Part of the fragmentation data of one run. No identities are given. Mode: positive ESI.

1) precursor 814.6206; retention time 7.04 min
184.0721=260;185.0752=64;786.5984=299;787.6010=220;788.6039=68;808.5809=471;810.5974=207;811.6005=243
812.6041=69;814.6121=1000

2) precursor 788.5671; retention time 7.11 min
184.0719=1000;185.0748=332;186.0765=138;760.5804=49;786.0758=81

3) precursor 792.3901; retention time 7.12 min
184.0722=508;185.0755=107;186.0766=45;651.5314=128;788.6035=1000

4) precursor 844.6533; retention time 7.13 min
184.0720=176;651.5303=53;786.5981=1000;788.6033=104;792.5868=338;844.6419=251

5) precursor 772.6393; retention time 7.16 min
184.0731=1000;185.0760=92;603.5353=642;744.5817=841

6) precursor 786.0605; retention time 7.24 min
184.0730=1000;184.9603=41;784.0822=153

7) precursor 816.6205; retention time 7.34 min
184.0725=117;185.0754=41;186.0765=39;337.2733=232;339.2890=32;599.5007=292;617.5136=211;634.5383=229
757.5117=36;816.6255=1000

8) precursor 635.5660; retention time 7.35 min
143.0151=184;329.2123=198;335.2583=76;337.2730=449;338.2758=439;339.2895=107;340.2923=138;515.4113=485
600.5053=1000;618.5156=693

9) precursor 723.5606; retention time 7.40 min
580.5370=244;581.5393=214;582.5427=1000;723.5625=885

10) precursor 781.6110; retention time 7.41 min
184.0725=49;580.5362=115;581.5394=101;582.5417=475;598.5517=93;640.5704=66;722.5449=171;723.5615=446
781.6138=1000

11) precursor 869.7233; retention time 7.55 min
184.0725=186;811.6675=265;838.6310=1000

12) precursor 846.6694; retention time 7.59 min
184.0727=142;788.6166=1000

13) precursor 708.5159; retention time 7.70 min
439.2037=63;495.2647=258;551.3274=315;601.5181=67;607.3891=349;663.4530=1000;680.4785=64;708.5092=81

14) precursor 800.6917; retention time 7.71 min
184.0731=1000;185.0757=78;796.6190=126

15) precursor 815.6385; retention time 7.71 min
184.0728=238;185.0759=28;799.6658=111;800.6675=410;815.6343=1000

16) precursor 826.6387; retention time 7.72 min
184.0725=272;800.6678=65;815.6329=351;822.6379=1000

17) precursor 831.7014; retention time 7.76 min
184.0724=273;495.2650=16;496.2685=31;552.3302=38;608.3926=56;664.4556=148;664.5858=111;773.6442=205
831.6938=1000

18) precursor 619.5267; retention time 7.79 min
163.1102=51;165.0902=317;337.2698=51;429.2463=65;429.3164=86;429.3709=1000;429.4067=53;527.4721=56
601.5167=337;619.5261=594

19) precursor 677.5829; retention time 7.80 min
59.0622=794;165.0921=78;337.2757=69;429.3708=726;527.4812=94;545.4940=64;601.5185=469;601.5783=77
619.5284=958;677.5789=1000

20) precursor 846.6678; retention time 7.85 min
184.0724=226;650.5813=97;684.6473=40;758.5675=455;774.5743=183;787.5624=63;788.6143=953;833.6493=1000

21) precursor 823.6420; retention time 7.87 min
184.0725=154;638.5847=126;762.5757=232;799.6661=322;821.6486=1000;823.6431=994

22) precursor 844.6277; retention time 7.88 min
184.0721=140;638.5823=42;762.5769=70;764.5819=47;786.5979=159;799.6653=116;821.6478=356;823.6401=1000
844.6241=143

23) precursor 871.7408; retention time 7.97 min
184.0723=125;652.5974=168;776.5902=303;813.6843=595;835.6660=1000;871.7369=87

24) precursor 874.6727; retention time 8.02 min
184.0724=222;748.6197=77;825.6567=1000;874.6674=822

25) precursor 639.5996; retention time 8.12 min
149.0228=118;339.2900=361;340.2935=419;391.2838=44;603.5891=84;604.5391=1000;622.5483=65

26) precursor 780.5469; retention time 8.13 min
339.2884=189;340.2904=147;359.0283=117;429.0913=121;604.5366=887;639.5737=296;643.5253=1000;666.5975=149
684.2012=478;780.5490=477

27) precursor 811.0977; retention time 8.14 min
184.0726=516;339.2876=125;340.2893=142;604.5377=830;639.5760=268;643.5238=1000;684.1982=333;751.5871=125
780.5532=619;780.6689=330

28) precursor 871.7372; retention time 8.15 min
184.0727=154;813.6843=217;850.6689=1000

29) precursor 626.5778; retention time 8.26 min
313.2718=54;325.2734=46;327.2888=280;339.2864=311;576.5325=1000;589.4536=83;589.5282=736;591.5312=604
626.5731=258

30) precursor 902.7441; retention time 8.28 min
184.0727=115;573.4849=59;576.5344=113;589.5285=80;591.5336=145;613.4846=86;626.5676=59;762.5944=95
820.6609=1000;867.7026=141

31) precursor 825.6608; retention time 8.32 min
184.0732=264;642.6048=23;766.5975=59;801.6830=402;825.6609=1000

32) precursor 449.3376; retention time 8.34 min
59.0626=1000;149.0211=339;167.0342=49;279.1660=59;391.2852=188;413.2634=675;436.3184=84;436.3448=179
449.3354=107

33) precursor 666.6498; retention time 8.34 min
59.0621=134;149.0236=549;209.0827=89;301.1588=106;391.2819=218;413.2650=1000;436.3437=402;449.3310=130
648.6279=247;666.6547=250

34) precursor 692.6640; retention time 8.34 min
59.0621=458;149.0247=315;391.2875=205;413.2642=1000;436.3448=379;449.3368=142;648.6519=132;666.6091=123
666.6369=695;692.6688=717

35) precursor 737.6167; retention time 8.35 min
59.0625=317;149.0232=123;391.2811=136;413.2635=1000;436.3401=238;449.3426=242;648.6242=196;666.6401=596
692.6607=558;737.6123=447

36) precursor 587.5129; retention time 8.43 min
59.0616=280;221.1191=63;259.1685=75;383.3289=1000;529.4614=289;574.4722=102;574.5202=472;587.5120=166

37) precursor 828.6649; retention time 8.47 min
184.0728=441;185.0756=59;252.2680=41;264.2682=467;282.2784=72;604.6016=228;612.6082=104;622.6135=41
630.6173=1000;648.6278=185

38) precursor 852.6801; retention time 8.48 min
184.0729=228;630.6179=99;828.7010=529;852.6845=1000

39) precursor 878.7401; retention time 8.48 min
184.0728=165;828.6989=207;852.6833=1000

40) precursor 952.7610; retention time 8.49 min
184.0728=68;549.4863=50;615.4954=45;828.7028=120;843.7095=53;852.6824=545;878.6964=1000;952.7503=245

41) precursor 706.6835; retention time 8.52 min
59.0627=108;184.0723=60;335.2198=79;605.6041=45;645.5405=100;645.5944=191;654.6375=81;703.5609=1000
706.6788=373

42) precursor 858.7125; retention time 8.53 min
547.4694=65;595.4703=57;645.5436=108;645.5964=169;654.6365=81;703.5627=1000;706.5724=78;706.6791=693
823.6792=491;858.7095=458

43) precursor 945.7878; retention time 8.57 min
575.5035=142;589.4791=60;613.4784=118;698.6044=63;739.6320=135;745.5959=95;841.7129=161;869.7202=201
904.7527=1000;945.7827=674

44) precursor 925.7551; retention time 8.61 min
654.6149=175;778.6083=314;837.6819=1000

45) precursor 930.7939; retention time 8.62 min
601.5186=106;613.4825=146;615.4970=95;654.6156=133;771.6124=114;778.6075=317;837.6828=1000;895.7349=249
925.6920=308;925.7499=302

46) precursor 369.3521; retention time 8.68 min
119.0853=158;149.0234=792;177.0070=167;177.0402=494;195.0153=716;195.0522=500;219.0577=292;237.0625=141
279.0898=775;369.3477=1000

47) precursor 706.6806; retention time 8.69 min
264.2682=373;278.2844=315;579.5330=702;606.6182=481;618.6166=583;624.6234=528;644.6338=872;662.6412=269
694.6785=1000;706.6844=404

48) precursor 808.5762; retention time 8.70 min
278.2831=182;579.5320=465;606.6163=313;618.6169=392;624.6267=413;644.6295=604;662.6401=174;694.6791=715
706.6796=250;808.5822=1000

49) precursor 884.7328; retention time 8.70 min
579.5328=262;606.6155=175;618.6154=221;624.6281=152;644.6276=301;694.6776=459;706.6772=206;808.5795=1000
849.6949=405;884.7267=460

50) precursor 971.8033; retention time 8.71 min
808.5841=77;849.6865=69;884.7156=66;900.7057=40;909.7114=647;935.7301=1000;971.7997=303

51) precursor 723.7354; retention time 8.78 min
293.2100=80;311.2214=72;369.3516=1000;370.3551=187;658.6104=311;679.5686=89;696.5944=94

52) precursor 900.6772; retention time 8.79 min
184.0728=147;852.6832=136;878.7011=1000;900.6838=284

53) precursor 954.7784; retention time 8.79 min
841.6080=117;852.6821=145;878.6989=1000;900.6808=628;954.7804=232

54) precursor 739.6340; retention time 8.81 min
59.0624=241;335.2207=44;359.2175=70;369.3515=339;687.5715=42;703.5616=958;722.6044=84;727.5609=769
727.6390=300;739.6331=1000

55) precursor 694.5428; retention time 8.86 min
264.2676=227;278.2811=123;369.3499=59;579.5303=136;614.6248=70;632.6312=1000;650.6387=185;682.5976=68
682.6608=63;694.5389=56

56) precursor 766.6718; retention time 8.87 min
88.1125=105;333.2024=84;369.3499=278;579.5384=139;632.6312=495;650.6460=152;701.5472=818;737.6158=1000
737.7441=218;766.6683=385

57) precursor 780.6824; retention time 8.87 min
369.3492=223;579.5313=156;632.6334=506;650.6428=126;701.5461=863;737.6176=1000;737.7520=274;766.5775=142
766.6688=508;780.6829=186

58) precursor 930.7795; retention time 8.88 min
577.5179=75;613.4818=78;632.6334=104;701.5477=172;737.6182=205;766.6689=113;780.5493=331;780.6792=77
895.7346=111;930.7759=1000

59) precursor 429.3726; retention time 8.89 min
57.0698=55;137.0960=255;163.1103=371;165.0906=1000;411.3643=442

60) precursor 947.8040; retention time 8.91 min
672.6237=71;878.7283=65;915.7044=116;915.7700=45;917.7182=552;941.7202=1000;941.7926=289;947.7982=570

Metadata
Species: Homo sapiens
Study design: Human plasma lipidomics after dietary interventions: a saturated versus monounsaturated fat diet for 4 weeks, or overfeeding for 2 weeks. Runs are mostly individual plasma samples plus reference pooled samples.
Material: plasma
Dataset: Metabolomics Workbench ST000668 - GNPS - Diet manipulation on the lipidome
